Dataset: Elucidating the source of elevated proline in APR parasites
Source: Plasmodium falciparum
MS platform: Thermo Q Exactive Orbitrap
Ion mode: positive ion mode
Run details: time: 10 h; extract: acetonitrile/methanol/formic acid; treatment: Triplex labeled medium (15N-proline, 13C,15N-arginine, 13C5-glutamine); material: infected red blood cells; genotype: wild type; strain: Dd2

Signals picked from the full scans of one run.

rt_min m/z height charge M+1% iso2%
10.87 146.184 5.0e5 1 7 -
10.87 72.081 9.7e5 - - -
10.87 146.159 3.5e5 - - -
10.87 147.171 2.3e5 - - -
10.88 163.133 7.0e5 - - -
10.88 146.146 5.2e5 - - -
10.89 146.172 3.9e5 - - -
10.89 77.038 4.6e5 - - -
10.89 146.173 2.3e5 - - -
10.90 72.081 9.7e5 - - -
10.90 123.594 2.5e5 - - -
10.90 118.065 1.3e6 - - -
10.90 123.056 9.4e5 - - -
10.93 146.147 4.2e5 - - -
10.93 146.118 4.5e5 - - -
10.94 146.148 3.1e5 - - -
10.94 77.038 4.6e5 - - -
10.95 146.160 3.3e5 - - -
10.95 146.119 4.2e5 - - -
10.95 146.146 3.8e5 - - -
10.96 72.081 7.9e5 - - -
10.97 146.186 3.6e5 - - -
10.98 118.065 1.3e6 - - -
10.98 146.119 4.4e5 - - -
10.99 77.038 4.9e5 - - -
10.99 146.184 3.5e5 - - -
11.01 146.147 3.6e5 - - -
11.02 142.948 4.5e5 - - -
11.02 101.079 6.3e5 - - -
11.04 146.159 2.9e5 - - -
11.04 245.234 2.4e5 1 15 -
11.05 72.081 6.9e5 - - -
11.05 77.038 4.7e5 - - -
11.06 118.065 1.3e6 - - -
11.06 484.278 4.1e5 1 29 -
11.06 146.120 3.5e5 - - -
11.06 146.185 3.1e5 - - -
11.06 146.161 2.5e5 - - -
11.06 72.081 6.1e5 - - -
11.07 146.212 3.6e5 - - -
11.08 118.065 1.3e6 - - -
11.08 84.960 2.6e5 - - -
11.10 146.119 3.6e5 - - -
11.10 72.081 6.2e5 - - -
11.10 146.186 3.1e5 - - -
11.10 146.147 2.7e5 - - -
11.11 125.986 1.0e6 - - -
11.11 146.121 3.0e5 - - -
11.11 146.146 2.7e5 1 11 -
11.12 146.186 2.3e5 - - -
11.13 146.119 3.2e5 - - -
11.13 146.147 3.0e5 1 10 -
11.13 298.188 7.2e5 1 15 -
11.14 146.172 2.4e5 - - -
11.14 146.146 2.4e5 - - -
11.15 72.081 5.5e5 - - -
11.16 77.038 4.7e5 - - -
11.17 146.159 2.0e5 - - -
11.17 146.147 2.8e5 - - -
11.18 146.185 2.7e5 - - -
11.18 129.102 3.9e5 - - -
11.19 142.948 4.8e5 - - -
11.20 101.079 7.2e5 - - -
11.20 146.160 2.1e5 - - -
11.21 144.983 9.6e5 1 5 -
11.21 77.038 4.7e5 - - -
11.21 159.969 4.4e5 - - -
11.21 121.966 2.0e5 - - -
11.22 72.081 5.0e5 - - -
11.23 72.081 4.8e5 1 9 -
11.24 146.172 2.1e5 - - -
11.26 77.038 4.7e5 - - -
11.26 138.996 2.1e5 - - -
11.27 107.070 2.3e5 - - -
11.27 130.087 1.2e6 - - -
11.27 84.081 2.1e5 - - -
11.30 130.087 1.5e6 1 7 -
11.30 72.081 4.9e5 - - -
11.30 84.081 2.6e5 - - -
11.30 190.157 2.2e5 - - -
11.30 146.185 2.2e5 - - -
11.31 84.081 2.3e5 - - -
11.31 77.038 4.8e5 - - -
11.32 72.081 4.0e5 - - -
11.34 146.148 2.0e5 - - -
11.35 214.647 3.1e5 2 27 -
11.38 182.986 1.4e6 - - -
11.38 141.959 1.1e6 - - -
11.38 159.969 6.4e5 - - -
11.38 113.964 3.7e5 - - -
11.38 138.996 3.0e5 - - -
11.41 112.112 1.1e6 - - -
11.41 72.081 3.5e5 - - -
11.42 184.138 5.0e5 - - -
11.43 239.106 2.7e5 1 8 -
11.43 184.098 4.0e5 - - -
11.44 104.107 6.2e5 - - -
11.44 184.049 5.6e5 - - -
11.46 184.010 8.5e5 - - -
11.47 184.049 6.8e5 - - -
11.47 212.053 2.1e5 - - -
11.48 118.065 1.3e6 - - -
11.48 104.107 1.0e6 - - -
11.48 112.112 8.6e5 - - -
11.48 411.104 3.4e5 - - -
11.49 86.096 2.4e5 - - -
11.49 294.580 2.2e5 - - -
11.50 509.082 3.4e5 1 18 -
11.50 185.292 2.1e5 - - -
11.50 319.571 2.0e5 - - -
11.50 185.071 5.2e5 - - -
11.51 203.047 3.1e5 - - -
11.51 104.107 1.3e6 - - -
11.51 182.866 2.3e5 - - -
11.53 550.207 1.2e6 - - -
11.53 186.078 1.1e6 - - -
11.53 125.000 5.8e5 - - -
11.53 86.096 2.8e5 - - -
11.53 268.026 2.2e5 - - -
11.53 104.107 1.2e6 - - -
11.53 184.065 9.9e5 - - -
11.53 686.386 2.7e5 1 32 -
11.53 185.294 2.4e5 - - -
11.54 184.048 9.5e5 - - -
11.54 184.087 2.5e5 - - -
11.54 252.163 1.5e6 2 25 -
11.54 184.007 1.1e6 1 6 -
11.54 572.188 9.1e5 - - -
11.54 503.320 5.5e5 1 24 -
11.55 184.099 9.9e5 1 7 -
11.55 146.982 8.2e5 - - -
11.55 77.038 5.0e5 - - -
11.55 184.046 8.7e5 - - -
11.55 511.098 3.3e5 1 25 -
11.56 179.631 1.5e6 - - -
11.56 112.113 6.7e5 - - -
11.56 184.101 9.1e5 - - -
11.56 184.049 8.6e5 - - -
11.57 551.210 2.2e5 - - -
11.57 286.037 2.1e5 - - -
11.58 184.046 9.2e5 - - -
11.58 184.099 8.3e5 - - -
11.58 222.030 6.3e5 - - -
11.58 118.065 1.3e6 1 13 -
11.58 104.107 1.3e6 1 7 -
11.58 427.107 4.0e5 - - -
11.58 72.081 2.9e5 - - -
11.59 207.059 6.2e5 - - -
11.59 405.096 3.4e5 - - -
11.59 86.096 2.9e5 - - -
11.59 184.101 8.7e5 - - -
11.59 77.038 4.8e5 - - -
11.59 98.984 2.7e5 - - -
11.60 308.580 2.2e5 - - -
11.60 182.869 1.9e5 - - -
11.61 184.048 8.0e5 - - -
11.61 228.038 5.5e5 - - -
11.61 367.235 6.7e5 1 24 -
11.62 390.126 7.8e5 - - -
11.62 262.051 3.9e5 - - -
11.62 184.010 9.9e5 - - -
11.62 125.986 9.0e5 - - -
11.62 184.065 8.3e5 - - -
11.62 305.571 2.1e5 - - -
11.63 118.065 1.3e6 - - -
11.63 101.079 7.9e5 - - -
11.63 449.089 2.7e5 - - -
11.64 184.007 1.0e6 - - -
11.64 104.107 9.8e5 - - -
11.64 184.137 9.0e5 - - -
11.64 184.067 5.6e5 - - -
11.64 86.096 2.3e5 - - -
11.64 124.087 4.0e5 - - -
11.65 184.046 7.7e5 - - -
11.66 118.065 1.2e6 - - -
11.67 104.107 8.3e5 - - -
11.68 319.571 2.0e5 - - -
11.69 184.099 5.5e5 - - -
11.70 184.104 2.8e5 - - -
11.71 184.137 4.9e5 - - -
11.72 184.009 7.1e5 - - -
11.72 184.098 5.6e5 - - -
11.72 118.065 1.3e6 - - -
11.72 184.103 2.5e5 - - -
11.73 184.048 5.8e5 - - -
11.74 184.007 7.0e5 - - -
11.74 343.707 2.1e5 2 38 -
11.74 353.219 2.0e5 - - -
11.75 184.046 5.1e5 - - -
11.75 326.015 3.6e5 - - -
11.76 184.102 4.5e5 - - -
11.76 118.065 1.3e6 - - -
11.77 112.112 6.2e5 - - -
11.77 184.140 5.4e5 - - -
11.78 184.048 4.6e5 - - -
11.78 184.102 4.7e5 - - -
11.78 72.081 2.2e5 - - -
11.78 214.123 2.0e5 - - -
11.79 370.254 4.8e5 - - -
11.79 184.065 4.0e5 - - -
11.80 184.007 4.6e5 - - -
11.82 184.046 4.0e5 - - -
11.83 112.112 6.7e5 - - -
11.83 184.101 4.0e5 - - -
11.84 217.239 3.5e5 - - -
11.84 184.099 3.1e5 - - -
11.86 84.960 2.5e5 - - -
11.87 118.066 1.3e6 - - -
11.88 184.067 2.2e5 - - -
11.88 72.081 2.0e5 - - -
11.88 473.121 6.7e5 1 16 6
11.88 184.066 2.9e5 - - -
11.89 112.112 6.1e5 - - -
11.90 184.049 2.5e5 - - -
11.91 184.140 3.3e5 - - -
11.91 118.066 1.1e6 - - -
11.92 123.056 6.4e5 - - -
11.93 184.103 2.3e5 - - -
11.96 214.101 2.1e5 - - -
11.97 123.056 5.5e5 - - -
12.00 77.038 4.6e5 - - -
12.01 112.113 4.5e5 - - -
12.03 203.223 1.6e6 1 13 -
12.04 112.112 5.8e5 - - -
12.11 112.112 5.4e5 - - -
12.13 101.079 7.2e5 - - -
12.16 112.112 4.6e5 - - -
12.17 77.038 5.0e5 1 9 -
12.19 101.079 7.1e5 - - -
12.21 142.948 2.9e5 - - -
12.25 112.112 3.5e5 - - -
12.31 77.038 4.7e5 - - -
12.33 118.065 1.3e6 - - -
12.34 124.087 3.3e5 - - -
12.34 77.038 4.8e5 - - -
12.35 101.079 6.9e5 - - -
12.36 214.124 1.9e5 - - -
12.38 214.056 2.0e5 1 11 -
12.39 214.124 2.1e5 1 18 -
12.41 112.112 4.1e5 - - -
12.41 77.038 5.0e5 - - -
12.42 214.056 1.9e5 - - -
12.44 214.124 2.0e5 - - -
12.45 214.056 2.2e5 1 11 -
12.47 214.125 2.0e5 1 18 -
12.48 164.930 4.0e5 - - -
12.51 142.948 3.3e5 - - -
12.53 118.066 1.2e6 - - -
12.56 214.056 2.1e5 1 12 -
12.58 214.124 2.0e5 1 19 -
12.60 112.113 2.8e5 - - -
12.63 214.057 1.9e5 - - -
12.65 214.124 2.1e5 - - -
12.67 760.648 2.9e5 - - -
12.68 684.483 2.2e5 - - -
12.69 760.313 2.7e5 - - -
12.69 760.425 2.6e5 3 74 -
12.70 760.536 2.8e5 - - -
12.72 214.124 1.9e5 1 16 -
12.74 77.038 5.2e5 - - -
12.78 143.997 4.1e5 - - -
12.80 123.056 4.5e5 - - -
12.82 214.008 2.1e5 - - -
12.83 77.038 5.2e5 - - -
12.84 123.056 4.5e5 1 9 -
12.84 112.112 3.0e5 - - -
12.94 214.057 2.0e5 - - -
12.99 112.112 2.8e5 - - -
13.05 124.087 3.2e5 - - -
13.05 214.101 2.0e5 - - -
13.07 118.066 1.2e6 - - -
13.07 279.687 7.7e5 2 28 -
13.12 123.056 4.7e5 - - -
13.12 214.125 2.1e5 - - -
13.14 77.038 5.5e5 1 8 -
13.14 214.008 2.0e5 1 12 -
13.19 214.173 2.1e5 - - -
13.23 214.079 1.9e5 - - -
13.35 88.076 2.0e5 - - -
13.36 250.178 2.4e5 - - -
13.36 214.101 2.0e5 - - -
13.43 141.959 3.0e5 - - -
13.46 214.172 2.0e5 - - -
13.47 214.007 1.9e5 - - -
13.47 214.123 2.0e5 1 21 -
13.48 214.057 2.0e5 - - -
13.54 142.948 2.7e5 - - -
13.54 77.038 5.1e5 - - -
13.54 214.008 2.0e5 - - -
13.55 214.124 2.0e5 - - -
13.60 214.173 2.0e5 - - -
13.63 214.007 2.0e5 - - -
13.64 118.065 1.3e6 - - -
13.64 77.038 5.6e5 - - -
13.64 214.058 1.9e5 - - -
13.74 214.173 2.0e5 - - -
13.85 765.457 1.9e5 - - -
13.87 765.255 2.3e5 - - -
13.88 720.438 1.9e5 - - -
13.89 658.569 2.4e5 - - -
13.90 758.652 2.1e5 - - -
13.90 754.500 2.0e5 - - -
13.91 723.289 1.9e5 - - -
13.92 753.401 1.9e5 - - -
13.93 688.777 3.1e5 - - -
13.93 719.285 3.1e5 - - -
13.93 756.307 2.0e5 - - -
13.94 720.573 2.6e5 3 70 -
13.94 755.203 2.5e5 - - -
13.94 756.699 2.5e5 - - -
13.96 756.453 4.5e5 - - -
13.96 716.860 2.9e5 - - -
13.96 719.385 2.1e5 - - -
13.97 757.103 1.1e6 - - -
13.97 720.529 2.7e5 - - -
13.97 754.452 2.0e5 - - -
13.97 687.777 3.0e5 - - -
13.97 719.144 2.7e5 - - -
13.97 755.653 2.2e5 - - -
13.98 721.099 1.0e6 - - -
13.98 757.752 2.1e5 - - -
13.98 722.290 2.0e5 - - -
13.98 658.482 3.3e5 - - -
13.98 719.336 3.2e5 - - -
13.98 740.076 2.6e5 - - -
13.99 721.005 4.2e5 - - -
13.99 756.503 3.4e5 - - -
13.99 754.353 2.3e5 2 82 -
13.99 719.194 2.9e5 - - -
13.99 688.868 2.0e5 - - -
14.00 757.503 9.5e5 - - -
14.00 658.656 4.7e5 - - -
14.00 754.401 3.3e5 - - -
14.00 658.527 3.2e5 - - -
14.00 754.952 2.6e5 - - -
14.00 754.504 1.9e5 - - -
14.00 757.053 6.4e5 - - -
14.00 720.526 3.4e5 - - -
14.00 756.952 3.1e5 - - -
14.00 755.102 2.6e5 - - -
14.01 757.605 5.1e5 - - -
14.01 658.570 4.1e5 - - -
14.01 719.048 2.9e5 - - -
14.01 687.774 2.6e5 - - -
14.01 757.702 2.1e5 - - -
14.01 720.241 2.1e5 - - -
14.01 721.050 8.0e5 - - -
14.01 756.551 3.2e5 - - -
14.01 687.867 2.1e5 - - -
14.01 754.655 2.0e5 - - -
14.02 688.413 7.6e5 - - -
14.02 658.613 4.9e5 - - -
14.02 756.404 2.9e5 - - -
14.02 720.286 2.4e5 3 173 -
14.02 719.001 2.2e5 - - -
14.02 688.913 1.9e5 - - -
14.02 688.823 4.0e5 - - -
14.02 718.620 2.2e5 3 84 -
14.02 719.245 2.0e5 - - -
14.03 717.092 2.1e5 - - -
14.03 757.454 1.1e6 - - -
14.03 718.430 2.3e5 - - -
14.03 739.856 2.2e5 - - -
14.03 757.404 1.6e6 - - -
14.03 721.432 1.4e6 - - -
14.03 688.595 8.7e5 - - -
14.03 688.778 4.5e5 - - -
14.03 757.003 4.1e5 - - -
14.03 658.700 3.8e5 - - -
14.03 756.302 3.7e5 - - -
14.03 718.477 2.9e5 - - -
14.03 755.002 2.3e5 2 71 -
14.04 688.322 2.9e5 - - -
14.04 720.335 2.7e5 - - -
14.04 658.830 2.2e5 - - -
14.04 688.732 5.9e5 - - -
14.04 722.289 2.8e5 - - -
14.04 719.812 2.3e5 - - -
14.05 688.504 1.1e6 - - -
14.05 721.051 7.9e5 - - -
14.05 688.367 5.3e5 - - -
14.05 720.382 3.1e5 - - -
14.05 718.809 2.5e5 - - -
14.05 721.528 8.1e5 - - -
14.05 658.743 4.2e5 - - -
14.05 755.099 3.6e5 - - -
14.05 658.786 2.6e5 - - -
14.05 739.968 2.0e5 - - -
14.06 755.303 2.8e5 - - -
14.06 720.764 2.7e5 - - -
14.06 717.858 2.6e5 - - -
14.06 718.527 2.4e5 - - -
14.06 754.550 2.1e5 1 66 -
14.06 719.673 2.0e5 - - -
14.06 757.053 7.4e5 2 103 -
14.06 720.433 4.3e5 - - -
14.06 757.655 3.9e5 - - -
14.06 718.910 2.1e5 - - -
14.07 757.153 1.4e6 - - -
14.07 718.427 2.5e5 - - -
